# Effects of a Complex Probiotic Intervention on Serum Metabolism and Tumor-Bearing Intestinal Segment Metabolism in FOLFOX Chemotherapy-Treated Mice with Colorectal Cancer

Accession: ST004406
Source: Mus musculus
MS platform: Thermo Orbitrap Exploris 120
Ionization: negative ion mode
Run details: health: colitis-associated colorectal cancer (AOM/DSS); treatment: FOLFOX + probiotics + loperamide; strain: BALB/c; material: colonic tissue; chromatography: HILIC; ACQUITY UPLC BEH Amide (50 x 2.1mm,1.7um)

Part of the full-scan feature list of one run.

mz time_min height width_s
797.511 0.19 1.1e6 2
183.926 0.21 8.2e5 2
213.975 0.21 7.4e5 2
335.022 0.21 5.5e5 3
541.318 0.21 3.7e5 3
217.052 0.22 1.4e6 2
563.279 0.22 1.2e6 2
353.033 0.22 7.2e5 4
447.999 0.22 5.4e5 3
378.155 0.22 3.9e5 3
430.973 0.22 3.3e5 3
505.334 0.23 1.4e6 3
397.224 0.23 1.4e6 3
321.042 0.23 1.3e6 2
435.994 0.23 6.6e5 3
353.213 0.23 6.3e5 3
183.004 0.23 5.8e5 3
372.998 0.24 1.0e6 3
323.167 0.24 9.5e5 3
250.144 0.24 8.6e5 3
410.160 0.24 6.7e5 4
509.328 0.24 3.6e5 3
166.040 0.25 8.5e5 3
257.138 0.26 1.4e6 5
225.024 0.26 1.4e6 3
233.154 0.26 7.3e5 4
399.183 0.26 7.1e5 3
497.292 0.26 6.6e5 3
323.152 0.26 5.8e5 3
318.010 0.26 3.5e5 3
275.167 0.28 7.1e5 3
499.307 0.28 6.2e5 2
379.011 0.28 3.8e5 5
256.996 0.30 4.7e5 5
535.289 0.31 8.2e5 2
606.377 0.32 6.2e5 4
824.579 0.33 8.0e5 2
869.562 0.33 5.5e5 4
873.587 0.33 4.5e5 3
764.518 0.35 1.3e6 8
1089.824 0.35 7.2e5 4
379.224 0.35 6.3e5 5
1108.792 0.35 5.3e5 4
427.268 0.35 4.8e5 3
154.036 0.35 4.2e5 10
484.261 0.35 3.3e5 3
1064.819 0.37 1.4e6 5
399.219 0.37 9.4e5 5
1084.791 0.37 8.5e5 3
1060.790 0.37 8.2e5 4
98.024 0.37 7.5e5 48
279.257 0.37 7.1e5 3
848.581 0.37 5.6e5 7
1014.805 0.37 3.8e5 3
1036.791 0.38 1.3e6 4
1038.806 0.38 9.5e5 4
1086.805 0.38 8.8e5 5
845.562 0.38 8.5e5 9
1040.820 0.38 8.2e5 5
518.273 0.38 8.0e5 3
255.254 0.38 7.5e5 4
133.991 0.38 6.8e5 4
317.248 0.38 5.9e5 3
1012.789 0.38 5.5e5 3
137.010 0.38 5.4e5 11
252.204 0.38 5.1e5 5
421.258 0.39 1.2e6 5
225.993 0.39 1.2e6 4
100.003 0.39 1.1e6 6
246.074 0.39 9.9e5 3
401.289 0.39 9.7e5 5
112.954 0.39 7.2e5 5
213.185 0.39 5.8e5 7
442.243 0.39 5.1e5 4
248.972 0.39 4.0e5 15
403.267 0.39 4.0e5 3
130.087 0.39 3.6e5 44
245.038 0.39 3.5e5 5
449.288 0.39 3.2e5 3
151.039 0.39 3.2e5 6
239.200 0.39 2.8e5 3
451.087 0.39 2.4e5 3
185.154 0.40 1.3e6 3
86.024 0.40 1.1e6 5
789.503 0.40 5.9e5 7
911.537 0.40 5.1e5 3
474.260 0.40 4.4e5 5
160.024 0.40 4.0e5 3
496.245 0.40 2.2e5 5
431.209 0.41 1.4e6 3
936.540 0.41 1.1e6 3
255.069 0.41 8.2e5 3
847.577 0.41 7.8e5 10
765.503 0.41 6.9e5 7
783.514 0.41 6.8e5 2
91.055 0.41 5.6e5 2
277.180 0.41 4.5e5 3
883.531 0.41 2.3e5 5
231.076 0.42 1.2e6 3
954.564 0.42 6.8e5 3
